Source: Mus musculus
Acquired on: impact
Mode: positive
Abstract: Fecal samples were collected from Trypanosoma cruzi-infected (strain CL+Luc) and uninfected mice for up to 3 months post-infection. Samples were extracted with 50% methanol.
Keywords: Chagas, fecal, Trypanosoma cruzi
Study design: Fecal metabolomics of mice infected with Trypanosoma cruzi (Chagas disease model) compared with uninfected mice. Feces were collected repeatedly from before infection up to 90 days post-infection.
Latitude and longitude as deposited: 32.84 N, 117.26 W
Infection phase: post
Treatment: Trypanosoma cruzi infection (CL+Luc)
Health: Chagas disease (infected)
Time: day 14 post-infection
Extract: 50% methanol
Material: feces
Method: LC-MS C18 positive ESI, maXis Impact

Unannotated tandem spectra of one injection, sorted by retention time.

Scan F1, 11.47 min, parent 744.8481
744.851|999
743.259|164
743.009|119
737.507|84
725.836|80
725.504|73
679.464|51
563.377|61
554.372|44
525.356|43
505.331|52
496.336|96
447.293|56
438.793|53
438.292|90
409.272|58
389.253|60
117.098|47

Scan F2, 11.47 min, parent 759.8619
759.860|999
757.507|52
757.003|57
756.493|36
737.506|41
547.370|27
518.351|28
496.835|36
496.335|38
460.810|34
460.309|59
433.280|32
431.783|30
431.282|45
402.266|30
226.954|54
117.098|55
87.050|33

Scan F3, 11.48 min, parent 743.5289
741.179|270
740.845|341
740.511|999
740.247|463
740.180|550
737.500|322
725.832|357
725.507|371
679.470|465
525.353|292
505.337|278
496.335|335
467.813|322
467.314|615
447.298|370
409.269|346
389.255|446
117.097|410

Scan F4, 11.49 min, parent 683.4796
681.962|701
681.711|999
681.463|467
681.219|100
681.149|78
680.970|144
680.723|155
680.476|125
670.461|48
533.349|54
525.353|55
475.310|38
467.813|54
438.288|42
426.277|36
402.264|39
226.957|70
133.091|37

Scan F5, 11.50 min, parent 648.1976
648.196|999
646.432|186
645.940|141
645.687|252
645.438|584
645.187|769
644.937|360
633.921|43
612.412|40
518.358|52
496.840|42
460.802|44
447.295|46
438.288|37
431.281|47
409.271|44
373.240|38
226.954|72

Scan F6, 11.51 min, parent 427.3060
427.307|999
425.361|52
226.956|180
158.969|526
90.983|426

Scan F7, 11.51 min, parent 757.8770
755.013|299
754.770|559
754.511|999
754.260|858
563.386|235
547.367|254
525.354|289
489.329|315
467.817|240
467.314|357
460.307|265
438.291|278
433.277|263
431.288|383
409.274|323
226.957|396
157.129|271
117.095|290

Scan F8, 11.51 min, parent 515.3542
515.358|999
513.414|50
470.321|33
469.315|60
226.956|44
176.071|122
175.037|40
158.971|53
107.974|60
90.982|53

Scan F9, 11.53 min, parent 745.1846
745.183|999
743.504|83
743.258|86
743.002|53
737.506|41
679.460|43
563.381|36
554.375|35
525.357|47
505.340|34
496.334|67
467.815|35
467.312|76
447.295|64
438.794|37
438.294|81
409.274|51
380.248|58

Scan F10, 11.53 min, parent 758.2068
756.497|999
755.018|517
754.760|951
754.515|775
743.257|520
740.501|539
518.346|474
505.340|501
489.327|559
467.317|445
460.309|508
438.296|426
431.283|628
409.268|527
402.774|433
375.236|450
226.955|758
117.097|508

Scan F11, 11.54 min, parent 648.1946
648.198|999
646.429|290
646.195|45
645.938|126
645.686|213
645.435|481
645.183|610
644.934|310
611.398|66
554.386|86
547.377|59
489.322|49
467.316|79
389.258|43
380.251|50
373.241|52
331.212|45
226.957|127

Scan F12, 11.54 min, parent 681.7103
681.711|999
679.461|95
678.413|183
641.441|107
621.431|64
612.917|75
583.399|86
540.363|73
525.354|104
497.337|69
496.338|84
447.294|72
438.295|85
424.281|76
409.273|111
359.223|62
226.957|70
175.136|63

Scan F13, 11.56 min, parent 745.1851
745.184|999
743.512|59
743.259|71
743.011|44
737.505|37
679.461|38
554.876|34
554.376|37
525.860|35
525.354|51
505.336|38
496.333|56
467.314|87
447.295|58
438.291|74
409.271|47
389.254|33
380.249|35

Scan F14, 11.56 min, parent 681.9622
681.957|999
679.457|149
678.420|114
621.421|113
591.395|107
583.897|93
583.404|116
533.358|144
526.348|105
525.352|162
475.307|159
467.313|95
438.294|122
417.271|103
409.270|100
380.250|120
371.244|102
226.957|149

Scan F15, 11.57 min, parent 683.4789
681.963|893
681.710|999
681.460|762
681.224|169
681.147|68
680.973|278
680.722|220
680.466|282
670.699|81
670.463|67
554.381|47
505.339|49
504.834|53
504.332|49
496.338|83
446.289|57
438.293|58
380.248|55

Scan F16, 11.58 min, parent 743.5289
740.502|616
740.244|859
737.509|955
679.461|837
621.422|573
563.377|802
554.374|639
525.353|703
505.334|795
496.335|802
467.817|700
467.312|999
447.292|763
438.290|840
409.271|966
389.253|676
380.247|597
157.109|577

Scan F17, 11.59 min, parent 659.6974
659.698|999
656.699|36
656.446|40
655.918|35
591.402|34
555.364|45
496.836|46
496.332|59
446.285|42
424.273|44
417.272|54
409.278|40
389.250|58
388.249|37
380.251|39
226.956|77
216.928|45
115.080|40

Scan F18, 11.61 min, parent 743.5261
740.245|444
737.500|773
679.457|886
621.420|693
563.382|492
525.350|911
505.334|714
496.830|588
496.330|908
467.814|648
467.310|839
447.293|675
438.791|470
438.290|999
409.272|871
389.252|527
380.248|519
117.097|579

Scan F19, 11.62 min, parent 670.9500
670.949|999
669.431|697
667.437|124
583.893|55
583.400|59
563.365|79
547.361|62
504.326|59
496.331|92
495.322|58
467.305|67
419.263|79
409.769|64
395.250|83
366.233|56
226.954|153
158.971|62
87.050|56

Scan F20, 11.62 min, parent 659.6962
659.692|999
656.946|34
656.684|25
656.443|49
627.927|32
584.385|42
554.368|28
526.344|25
525.853|32
525.348|31
496.343|37
467.319|27
438.792|30
438.291|43
226.955|83
216.928|29
172.111|30
158.965|32

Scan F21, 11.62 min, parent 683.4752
681.957|934
681.707|999
681.457|756
681.218|289
681.139|101
680.964|473
680.713|568
680.466|296
670.951|133
670.446|74
583.393|85
496.334|77
467.309|80
447.290|72
438.286|153
409.275|73
380.243|79
226.955|88

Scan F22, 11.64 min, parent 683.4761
681.955|899
681.707|999
681.454|818
681.215|199
681.146|95
680.965|506
680.794|75
680.715|494
680.464|349
671.199|83
670.953|91
670.701|151
525.351|90
467.810|75
467.312|144
447.296|81
417.255|73
380.244|97

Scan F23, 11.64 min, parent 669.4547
667.792|193
667.440|260
667.111|194
666.957|203
666.764|302
666.708|397
666.456|646
666.207|814
665.953|373
563.364|157
554.878|148
511.339|160
482.319|160
467.312|179
438.286|172
380.239|137
226.955|999
158.966|390

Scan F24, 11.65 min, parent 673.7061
673.709|792
671.952|62
671.698|66
671.450|327
671.202|519
671.118|46
670.951|788
670.700|999
670.619|51
670.448|782
670.217|45
669.931|66
659.691|60
659.440|85
453.797|42
438.284|38
409.772|38
380.243|52

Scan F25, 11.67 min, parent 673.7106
673.709|661
671.692|77
671.451|299
671.204|365
670.951|717
670.698|999
670.611|44
670.448|600
669.928|47
659.942|58
659.698|53
525.352|54
496.830|43
467.313|42
453.298|46
438.290|68
424.274|44
175.139|42

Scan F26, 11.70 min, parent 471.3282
471.329|999
469.378|46
469.316|71

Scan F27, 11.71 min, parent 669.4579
667.788|281
667.449|239
666.965|169
666.771|249
666.707|244
666.456|463
666.209|314
665.953|279
648.936|122
598.395|141
583.895|182
554.868|158
525.854|154
496.330|132
226.954|999
158.969|511
90.983|186
87.050|200

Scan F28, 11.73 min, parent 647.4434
647.436|999
641.437|130
583.396|216
577.376|130
576.386|250
563.379|134
554.363|189
518.346|189
505.336|130
496.334|209
467.312|161
438.292|377
402.260|149
226.952|294
176.068|156
158.971|136
117.100|131
90.983|173

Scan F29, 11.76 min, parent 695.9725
695.970|999
693.460|109
692.963|175
692.720|164
692.473|74
525.349|94
497.325|54
496.335|58
467.309|55
447.295|54
446.284|66
313.201|58
255.160|55
226.955|201
216.926|79
133.090|54
117.096|81
87.050|91

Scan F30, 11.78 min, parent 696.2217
696.219|999
693.223|99
692.713|102
613.410|80
612.411|66
584.393|73
496.334|66
475.301|67
467.308|72
447.294|78
438.293|78
431.274|73
409.263|84
233.181|74
226.955|194
158.970|134
117.094|83
81.037|82

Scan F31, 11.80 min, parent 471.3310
471.332|999
469.367|48
135.003|66

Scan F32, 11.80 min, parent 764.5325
764.528|999
745.510|64
745.178|173
744.841|69
720.992|38
621.420|42
583.396|41
554.372|56
525.858|40
525.350|49
496.833|38
496.331|76
467.307|58
438.290|49
409.271|89
226.953|96
158.969|45
117.096|43

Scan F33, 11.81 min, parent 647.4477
584.400|523
554.365|596
526.347|506
525.355|442
497.317|557
490.318|497
467.304|395
461.297|764
447.294|433
438.790|502
438.292|764
409.769|446
409.264|751
380.247|875
373.236|549
158.968|999
157.129|399
90.983|699

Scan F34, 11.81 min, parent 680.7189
680.715|999
678.420|377
677.410|500
612.921|99
612.417|119
583.386|104
533.348|143
525.356|173
505.336|117
504.326|114
496.331|127
467.311|138
447.293|188
438.287|141
409.270|103
389.254|99
226.956|130
117.097|97

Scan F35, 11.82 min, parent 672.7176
671.203|422
671.121|170
670.952|892
670.789|121
670.698|741
670.446|999
670.216|97
669.936|752
669.426|599
659.948|97
640.905|89
583.399|92
569.385|154
540.359|121
482.318|165
453.798|88
409.268|89
158.965|141

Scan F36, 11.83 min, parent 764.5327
764.527|999
745.519|38
745.177|46
737.502|44
721.750|31
583.392|50
563.375|39
554.374|38
525.349|49
505.338|35
496.831|52
496.330|50
467.812|43
447.299|57
438.289|66
409.270|69
389.250|47
226.954|65

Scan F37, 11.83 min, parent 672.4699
670.952|854
670.700|630
670.441|848
669.932|927
669.430|999
646.923|94
621.409|92
569.883|90
554.865|88
554.372|134
525.358|134
496.332|104
467.314|141
453.297|106
424.276|101
395.252|103
351.727|98
226.955|94

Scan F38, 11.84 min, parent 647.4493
645.439|343
611.396|317
606.386|419
583.397|362
554.877|373
525.852|431
525.348|671
496.330|469
467.303|309
460.302|431
438.292|999
417.261|339
409.273|385
389.244|290
380.252|309
226.955|721
158.968|496
64.982|309

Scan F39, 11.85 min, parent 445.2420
445.242|999
443.336|232
443.300|189
400.240|95
399.234|309
399.187|55
341.197|84
176.067|182
172.040|76
90.983|110

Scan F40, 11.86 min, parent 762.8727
759.859|629
759.527|431
738.501|450
737.500|508
679.459|465
554.374|496
525.353|603
505.341|557
496.832|478
496.330|714
467.311|583
447.297|617
438.285|557
409.268|601
313.200|537
226.955|999
175.135|611
117.095|480

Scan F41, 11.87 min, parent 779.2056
779.201|999
776.278|37
776.022|47
554.372|35
547.368|66
525.363|41
518.843|31
518.350|46
496.334|52
491.316|37
489.325|38
467.312|93
447.295|37
433.280|32
431.284|72
402.265|37
175.139|45
117.099|50

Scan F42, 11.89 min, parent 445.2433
445.242|999
443.305|175
400.242|110
399.237|201
341.189|69
226.954|47
176.069|102
158.969|73
90.983|92

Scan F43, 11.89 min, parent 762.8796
743.499|500
737.505|394
679.454|553
554.373|377
525.350|661
505.340|387
496.327|713
467.813|410
467.309|999
447.292|599
438.787|413
438.291|908
409.773|375
409.272|385
389.254|458
226.955|591
157.127|388
117.096|537

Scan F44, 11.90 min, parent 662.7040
662.701|999
660.955|62
660.703|75
660.446|76
660.185|159
659.948|390
659.696|574
659.642|62
659.438|319
648.688|90
641.436|60
612.415|55
576.389|68
496.334|71
371.242|57
226.956|308
158.968|153
90.981|82

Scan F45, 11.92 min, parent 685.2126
685.213|999
683.446|93
681.707|69
673.716|57
620.410|50
605.407|46
591.398|57
583.395|49
563.381|66
562.379|56
554.883|55
525.351|100
496.329|62
475.310|71
467.314|50
438.287|57
226.955|101
157.127|44

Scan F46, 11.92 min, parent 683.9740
681.722|130
681.466|413
681.222|431
681.145|58
680.970|999
680.718|844
680.465|622
641.452|58
583.386|86
504.342|63
496.331|75
482.316|77
446.286|69
430.952|52
410.267|66
409.267|102
226.953|158
158.968|56

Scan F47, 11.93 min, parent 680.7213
680.718|999
678.410|200
677.408|613
612.915|82
612.415|78
583.390|133
576.387|113
554.868|77
554.370|96
525.355|124
505.328|94
496.333|89
487.336|93
467.809|89
467.309|101
438.290|87
402.257|78
158.968|125

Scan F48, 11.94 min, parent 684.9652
684.964|999
683.446|52
682.218|65
681.962|65
681.724|76
681.463|142
681.219|75
666.469|46
641.434|43
583.392|54
554.380|50
525.357|59
518.343|41
453.297|41
438.794|40
226.955|57
175.138|40
117.097|55

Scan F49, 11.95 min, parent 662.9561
662.953|999
661.448|93
660.452|112
660.194|184
659.944|238
659.694|234
659.441|104
634.409|60
547.363|51
525.355|62
518.350|69
496.335|63
460.302|81
453.294|58
373.238|75
226.956|390
158.970|172
90.983|77

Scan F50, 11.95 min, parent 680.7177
680.718|999
678.410|262
677.409|436
677.213|70
662.935|72
612.407|74
583.398|60
554.376|125
525.351|106
505.332|62
496.340|100
475.294|60
467.314|104
446.286|61
438.293|77
409.269|73
389.253|71
226.951|74

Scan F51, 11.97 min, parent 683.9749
681.711|155
681.470|299
681.221|689
681.143|75
680.971|999
680.717|713
680.467|483
592.379|62
583.393|84
496.324|91
447.295|56
438.793|64
438.293|110
409.265|85
226.955|111
158.968|82
133.090|63
117.096|70

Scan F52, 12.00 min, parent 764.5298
764.528|999
737.501|34
679.465|41
563.375|29
554.374|53
525.353|51
505.334|37
496.834|50
496.332|72
467.813|52
467.311|45
447.292|38
438.291|45
409.269|63
380.254|40
351.229|36
226.955|49
186.128|41

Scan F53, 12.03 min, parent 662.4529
662.454|999
659.697|124
659.432|136
659.203|93
651.446|107
641.442|117
554.869|96
547.376|92
518.351|142
505.331|92
496.331|119
489.323|121
438.292|96
226.956|395
215.156|91
158.969|168
117.100|117
90.982|145

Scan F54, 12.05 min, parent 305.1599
305.160|999
303.159|65
212.239|54
91.060|133

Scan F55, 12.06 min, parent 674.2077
674.208|999
670.945|52
554.374|87
547.368|44
525.354|50
518.340|37
503.320|35
496.839|60
496.338|50
482.322|36
460.307|47
438.286|61
409.266|36
402.265|38
395.259|45
233.178|39
117.095|43
87.048|37

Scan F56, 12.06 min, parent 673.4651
673.458|999
670.944|155
670.702|82
670.436|298
669.933|263
612.416|90
598.411|88
569.388|92
563.371|93
554.367|96
540.350|102
496.346|80
468.308|84
467.804|122
467.310|96
438.296|122
424.272|85
389.255|118

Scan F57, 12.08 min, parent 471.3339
471.331|999
469.317|42

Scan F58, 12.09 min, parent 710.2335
710.235|999
707.464|105
707.226|183
706.973|58
706.815|60
696.213|74
679.470|97
671.445|59
634.427|67
555.371|68
554.376|102
525.355|72
497.330|57
467.816|74
447.300|64
409.778|81
409.275|60
226.956|89

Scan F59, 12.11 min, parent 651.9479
651.948|999
649.417|90
649.199|68
648.943|88
648.693|92
648.449|145
621.420|79
563.377|85
554.368|112
496.840|92
467.815|75
467.314|84
438.287|93
409.765|71
409.269|75
226.954|81
186.132|60
158.968|62

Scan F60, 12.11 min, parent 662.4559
662.453|999
659.444|155
634.422|77
583.398|181
547.366|76
525.856|97
525.355|94
505.341|80
496.337|132
489.321|103
467.314|112
447.298|75
409.269|84
389.253|106
226.956|487
175.136|90
158.969|351
90.980|88
